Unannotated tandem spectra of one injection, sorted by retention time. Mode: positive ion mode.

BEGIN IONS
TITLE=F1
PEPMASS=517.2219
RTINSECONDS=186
131.0668 6
133.0411 8
133.0868 100
161.1217 5
177.0833 5
177.1111 34
178.1164 5
221.1407 14
265.1606 8
283.1784 8
309.1971 7
327.1928 5
503.3059 18
517.2284 14
END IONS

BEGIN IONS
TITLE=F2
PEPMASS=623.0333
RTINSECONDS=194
289.9427 9
331.9546 11
351.9572 8
393.9692 22
413.9789 14
415.9739 15
455.9877 24
475.9940 24
477.9876 36
478.9875 6
540.0059 100
541.0068 11
558.0164 32
623.0317 97
END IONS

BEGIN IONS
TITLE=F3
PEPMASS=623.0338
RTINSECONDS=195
331.9539 12
351.9607 8
353.9563 7
393.9721 21
413.9772 15
415.9749 16
455.9879 20
457.9845 7
475.9946 21
477.9922 38
540.0071 99
541.0099 12
558.0170 35
623.0340 100
END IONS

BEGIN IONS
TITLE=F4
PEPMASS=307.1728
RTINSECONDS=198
95.0591 22
133.0891 100
135.0995 21
152.0701 33
160.9940 21
177.1029 67
177.1140 76
179.1208 22
202.1110 18
205.0566 18
263.0480 23
END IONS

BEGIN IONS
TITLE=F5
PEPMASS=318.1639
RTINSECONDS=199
129.0558 38
149.0120 47
163.0330 35
207.0638 45
212.0831 34
226.0788 56
241.0430 36
241.1011 100
256.0858 70
275.1248 35
277.1047 35
283.1065 89
284.1062 35
316.1639 51
END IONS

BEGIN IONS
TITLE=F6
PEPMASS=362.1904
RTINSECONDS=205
133.0874 12
174.0963 6
175.0856 7
177.1108 17
183.0789 7
217.0779 9
221.1366 10
233.0730 7
251.0810 16
285.0731 6
315.6666 7
359.1825 12
359.6786 7
362.1861 100
END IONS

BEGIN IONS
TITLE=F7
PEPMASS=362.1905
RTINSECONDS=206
105.0708 41
133.0829 63
181.1136 41
210.1370 45
233.0685 36
245.0538 55
277.0942 100
283.1767 51
285.0591 70
295.0583 38
301.0937 38
346.1987 54
360.1933 48
362.1864 75
END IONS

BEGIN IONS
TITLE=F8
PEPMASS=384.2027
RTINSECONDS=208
113.0992 5
119.0640 5
133.0806 7
134.0888 5
155.0376 5
177.1127 15
178.0654 4
178.1204 6
222.1423 6
251.0850 5
255.0567 5
281.1003 4
327.0810 10
384.2039 100
END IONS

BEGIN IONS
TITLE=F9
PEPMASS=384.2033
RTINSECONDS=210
137.0128 73
191.0556 63
193.0832 74
283.1969 60
294.0704 66
331.2024 100
365.1608 61
367.1559 90
END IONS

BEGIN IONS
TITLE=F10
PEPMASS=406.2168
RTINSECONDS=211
133.0892 7
134.0937 11
142.0360 7
177.1178 18
178.1170 7
181.0356 7
223.1515 8
227.1243 6
239.1483 7
255.0674 7
271.0137 8
351.2426 6
404.2181 7
406.2185 100
END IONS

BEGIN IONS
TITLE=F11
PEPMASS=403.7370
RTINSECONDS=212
116.9620 32
133.0813 65
177.1146 100
178.1181 34
184.0782 39
221.1256 35
234.1191 32
236.9903 33
266.9237 31
348.1116 36
351.2357 35
END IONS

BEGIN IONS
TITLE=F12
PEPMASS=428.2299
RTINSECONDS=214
114.0421 11
129.1045 12
133.0842 24
134.0949 11
144.0821 13
147.1122 17
271.0531 48
329.1075 12
329.1987 14
351.0087 19
371.0708 10
428.2285 100
END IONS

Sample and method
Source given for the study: animalia
Acquired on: maXis
Preparation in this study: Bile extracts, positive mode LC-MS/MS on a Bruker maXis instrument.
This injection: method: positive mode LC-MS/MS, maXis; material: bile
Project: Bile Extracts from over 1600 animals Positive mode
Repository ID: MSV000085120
